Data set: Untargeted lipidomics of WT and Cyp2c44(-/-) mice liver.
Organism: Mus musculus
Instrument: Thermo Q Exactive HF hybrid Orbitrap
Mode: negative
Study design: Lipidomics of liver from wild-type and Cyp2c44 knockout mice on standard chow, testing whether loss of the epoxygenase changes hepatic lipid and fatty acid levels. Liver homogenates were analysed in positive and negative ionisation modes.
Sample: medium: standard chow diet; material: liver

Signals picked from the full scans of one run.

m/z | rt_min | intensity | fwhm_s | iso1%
758.4987 | 7.28 | 3.0e5 | 9 | -
595.5305 | 7.28 | 3.0e5 | 7 | -
765.4721 | 7.28 | 2.9e5 | 6 | -
509.4573 | 7.28 | 2.8e5 | 23 | -
557.4345 | 7.28 | 2.7e5 | 8 | -
657.4156 | 7.28 | 2.4e5 | 10 | -
239.0927 | 7.28 | 2.1e5 | 45 | -
655.3994 | 7.28 | 2.1e5 | 6 | -
666.5396 | 7.28 | 1.9e5 | 14 | -
711.5772 | 7.28 | 1.9e5 | 8 | -
563.4684 | 7.28 | 1.8e5 | 6 | -
511.4731 | 7.28 | 1.8e5 | 6 | -
229.1447 | 7.28 | 1.8e5 | 13 | -
425.3649 | 7.28 | 1.8e5 | 8 | -
213.1135 | 7.28 | 1.8e5 | 58 | -
285.2075 | 7.28 | 1.7e5 | 6 | -
683.4703 | 7.28 | 1.6e5 | 13 | -
469.3155 | 7.28 | 1.6e5 | 9 | -
663.5208 | 7.28 | 1.6e5 | 15 | -
215.0565 | 7.28 | 1.5e5 | 13 | -
303.1458 | 7.28 | 1.5e5 | 11 | -
387.1672 | 7.28 | 1.4e5 | 14 | -
469.3906 | 7.28 | 1.4e5 | 6 | -
227.1291 | 7.28 | 1.3e5 | 30 | -
705.5680 | 7.28 | 1.2e5 | 14 | -
301.1666 | 7.28 | 1.2e5 | 8 | -
650.5449 | 7.28 | 1.2e5 | 10 | -
225.1134 | 7.28 | 1.1e5 | 30 | -
315.1820 | 7.28 | 1.1e5 | 6 | -
681.5670 | 7.28 | 1.1e5 | 5 | -
415.1983 | 7.28 | 1.1e5 | 9 | -
788.5105 | 7.30 | 1.1e6 | 7 | 40
581.5155 | 7.30 | 3.7e5 | 8 | -
607.4212 | 7.30 | 1.4e5 | 6 | -
714.4733 | 7.32 | 3.8e5 | 8 | -
681.4946 | 7.32 | 2.8e5 | 8 | -
872.5680 | 7.32 | 2.5e5 | 10 | -
832.5363 | 7.34 | 1.3e6 | 6 | 48
948.6188 | 7.34 | 1.2e6 | 5 | 54
859.5003 | 7.34 | 5.3e5 | 5 | -
740.4884 | 7.34 | 4.9e5 | 9 | 59
878.5781 | 7.34 | 3.2e5 | 8 | 57
464.3513 | 7.34 | 3.0e5 | 6 | -
906.6082 | 7.34 | 2.6e5 | 6 | -
909.5707 | 7.34 | 2.4e5 | 7 | -
743.5105 | 7.34 | 1.3e5 | 6 | -
453.4322 | 7.34 | 1.1e5 | 7 | -
800.5071 | 7.34 | 1.1e5 | 6 | -
582.4141 | 7.36 | 1.2e6 | 5 | 31
846.5501 | 7.36 | 7.5e5 | 6 | 54
890.5548 | 7.36 | 7.1e5 | 6 | 51
610.4089 | 7.36 | 4.2e5 | 4 | -
577.4331 | 7.36 | 3.9e5 | 8 | -
451.4162 | 7.36 | 3.7e5 | 15 | 39
932.6258 | 7.36 | 2.3e5 | 6 | -
510.4251 | 7.36 | 1.2e5 | 7 | -
861.5150 | 7.38 | 9.4e5 | 9 | -
533.4578 | 7.38 | 5.8e5 | 6 | 40
579.3603 | 7.38 | 5.2e5 | 7 | -
826.5248 | 7.38 | 4.6e5 | 8 | -
620.4567 | 7.38 | 4.5e5 | 8 | 36
647.4169 | 7.38 | 2.2e5 | 20 | 47
666.4664 | 7.38 | 1.2e5 | 7 | -
216.3765 | 7.40 | 1.0e6 | 6 | -
933.4904 | 7.40 | 7.0e5 | 6 | 60
216.3832 | 7.40 | 6.1e5 | 6 | -
481.4265 | 7.40 | 5.8e5 | 7 | 46
216.6272 | 7.40 | 5.5e5 | 6 | -
827.4889 | 7.40 | 4.2e5 | 6 | -
713.4486 | 7.40 | 3.5e5 | 7 | -
216.6340 | 7.40 | 3.3e5 | 6 | -
269.2487 | 7.40 | 3.0e5 | 4 | -
691.4795 | 7.40 | 2.7e5 | 10 | 62
564.5079 | 7.40 | 1.4e5 | 9 | -
631.4217 | 7.40 | 1.3e5 | 4 | -
566.5236 | 7.40 | 1.3e5 | 4 | -
617.4418 | 7.40 | 1.2e5 | 4 | -
253.2175 | 7.40 | 1.0e5 | 18 | -
239.1290 | 7.40 | 9.8e4 | 18 | -
521.4577 | 7.42 | 1.2e6 | 8 | 37
576.4303 | 7.42 | 1.1e6 | 8 | -
492.3463 | 7.42 | 8.6e5 | 6 | -
873.5130 | 7.42 | 5.6e5 | 6 | -
859.2134 | 7.42 | 5.3e5 | 6 | -
871.8646 | 7.42 | 4.9e5 | 7 | -
618.4412 | 7.42 | 2.7e5 | 5 | -
554.3611 | 7.42 | 2.1e5 | 5 | -
731.4240 | 7.42 | 1.7e5 | 6 | -
605.5150 | 7.42 | 1.1e5 | 18 | -
746.4988 | 7.44 | 8.0e5 | 7 | 40
539.4687 | 7.44 | 6.9e5 | 10 | 37
443.2479 | 7.44 | 5.6e5 | 4 | -
489.2533 | 7.44 | 4.2e5 | 4 | -
465.3403 | 7.44 | 3.2e5 | 7 | 34
637.4677 | 7.44 | 2.7e5 | 9 | 36
925.5458 | 7.44 | 2.1e5 | 7 | -
513.3439 | 7.44 | 1.1e5 | 7 | -
215.0101 | 7.46 | 6.0e5 | 122 | -
822.4932 | 7.46 | 2.1e5 | 4 | -
902.5808 | 7.47 | 9.7e5 | 6 | 59
520.3775 | 7.47 | 4.6e5 | 4 | -
493.3355 | 7.47 | 3.8e5 | 4 | -
641.4203 | 7.47 | 2.9e5 | 6 | -
714.4747 | 7.47 | 1.8e5 | 6 | 57
669.4522 | 7.47 | 1.7e5 | 28 | -
655.3973 | 7.47 | 1.7e5 | 7 | -
657.4159 | 7.47 | 1.4e5 | 12 | -
731.5070 | 7.49 | 6.4e5 | 6 | 26
738.4725 | 7.49 | 6.3e5 | 7 | -
848.5096 | 7.49 | 6.0e5 | 6 | 61
355.2860 | 7.49 | 3.7e5 | 6 | -
463.4164 | 7.49 | 3.6e5 | 7 | -
682.4230 | 7.49 | 3.3e5 | 6 | -
547.4740 | 7.49 | 2.9e5 | 6 | -
786.5069 | 7.49 | 2.6e5 | 6 | 58
767.4872 | 7.51 | 1.2e6 | 6 | 45
774.5302 | 7.51 | 1.1e6 | 8 | 48
756.5184 | 7.51 | 1.1e6 | 11 | 41
830.5196 | 7.51 | 8.1e5 | 6 | 53
936.6193 | 7.51 | 5.5e5 | 7 | 63
740.4875 | 7.51 | 3.5e5 | 7 | -
854.5584 | 7.51 | 3.5e5 | 9 | 52
877.5448 | 7.51 | 2.8e5 | 4 | 70
756.4824 | 7.51 | 1.9e5 | 11 | -
765.4937 | 7.51 | 1.6e5 | 8 | -
269.2123 | 7.51 | 1.0e5 | 20 | -
772.5140 | 7.53 | 1.0e6 | 12 | 47
752.4881 | 7.53 | 9.5e5 | 5 | 35
728.4879 | 7.53 | 8.7e5 | 6 | 44
579.4995 | 7.53 | 8.1e5 | 8 | 41
467.4479 | 7.53 | 5.5e5 | 8 | 39
962.6349 | 7.53 | 4.9e5 | 6 | 71
501.4100 | 7.53 | 1.9e5 | 4 | -
949.5675 | 7.53 | 1.7e5 | 7 | -
896.5679 | 7.53 | 1.1e5 | 7 | -
553.4844 | 7.55 | 6.7e5 | 8 | 39
926.5794 | 7.55 | 6.3e5 | 5 | 57
908.5667 | 7.55 | 4.5e5 | 8 | -
924.5606 | 7.55 | 2.9e5 | 4 | -
950.5667 | 7.55 | 2.4e5 | 11 | -
685.4894 | 7.55 | 2.1e5 | 6 | -
629.4205 | 7.57 | 7.2e5 | 4 | -
603.4048 | 7.57 | 6.8e5 | 4 | -
605.4063 | 7.57 | 6.6e5 | 4 | 31
239.0600 | 7.57 | 3.9e5 | 4 | -
711.5061 | 7.57 | 2.1e5 | 10 | -
381.3014 | 7.57 | 1.6e5 | 6 | -
717.4957 | 7.57 | 1.5e5 | 9 | -
701.4391 | 7.58 | 6.1e5 | 7 | -
758.4988 | 7.58 | 5.9e5 | 18 | 46
204.3767 | 7.58 | 4.7e5 | 7 | -
885.4904 | 7.58 | 4.3e5 | 5 | -
490.3578 | 7.58 | 4.3e5 | 5 | -
204.3828 | 7.58 | 3.0e5 | 7 | -
886.5057 | 7.58 | 2.9e5 | 9 | -
848.5631 | 7.58 | 2.8e5 | 12 | 47
914.5412 | 7.58 | 2.5e5 | 6 | -
204.6274 | 7.58 | 2.3e5 | 6 | -
204.6336 | 7.58 | 1.5e5 | 5 | -
725.4508 | 7.58 | 1.4e5 | 5 | -
697.5204 | 7.58 | 1.1e5 | 6 | -
824.5062 | 7.60 | 1.1e6 | 5 | 51
770.4989 | 7.60 | 9.1e5 | 12 | -
650.4378 | 7.60 | 8.4e5 | 10 | -
800.5072 | 7.60 | 7.3e5 | 5 | 42
766.5043 | 7.60 | 6.0e5 | 14 | -
546.4205 | 7.60 | 5.1e5 | 6 | 40
619.5313 | 7.60 | 3.2e5 | 12 | 40
200.1196 | 7.60 | 1.1e5 | 27 | -
888.5967 | 7.62 | 1.0e6 | 9 | 52
790.5677 | 7.62 | 9.0e5 | 6 | -
839.5276 | 7.62 | 6.5e5 | 8 | -
879.5039 | 7.64 | 1.2e6 | 6 | 53
836.5084 | 7.64 | 6.4e5 | 7 | 49
914.6146 | 7.64 | 6.1e5 | 6 | 57
856.5705 | 7.64 | 2.1e5 | 20 | -
782.4747 | 7.66 | 1.3e6 | 4 | 48
649.4326 | 7.66 | 1.3e6 | 9 | -
728.4883 | 7.66 | 1.0e6 | 6 | 50
667.4787 | 7.66 | 9.7e5 | 7 | 40
830.5572 | 7.66 | 9.1e5 | 6 | 51
558.4199 | 7.66 | 7.7e5 | 3 | -
570.4199 | 7.66 | 7.1e5 | 5 | -
539.5052 | 7.66 | 5.4e5 | 8 | -
600.4305 | 7.66 | 5.2e5 | 3 | -
826.4879 | 7.66 | 4.6e5 | 4 | -
606.3836 | 7.66 | 4.4e5 | 6 | -
875.5282 | 7.66 | 4.3e5 | 5 | 65
325.1850 | 7.66 | 4.0e5 | 4 | -
725.5006 | 7.66 | 3.8e5 | 11 | 41
841.5438 | 7.66 | 3.4e5 | 11 | -
665.4978 | 7.66 | 3.2e5 | 4 | -
679.5516 | 7.66 | 3.1e5 | 6 | -
300.9665 | 7.66 | 2.8e5 | 10 | -
591.4982 | 7.66 | 2.4e5 | 10 | -
705.5676 | 7.66 | 2.4e5 | 7 | -
685.4162 | 7.66 | 2.2e5 | 4 | -
269.1761 | 7.66 | 2.1e5 | 7 | -
675.5571 | 7.66 | 1.9e5 | 10 | -
784.5128 | 7.66 | 1.7e5 | 8 | -
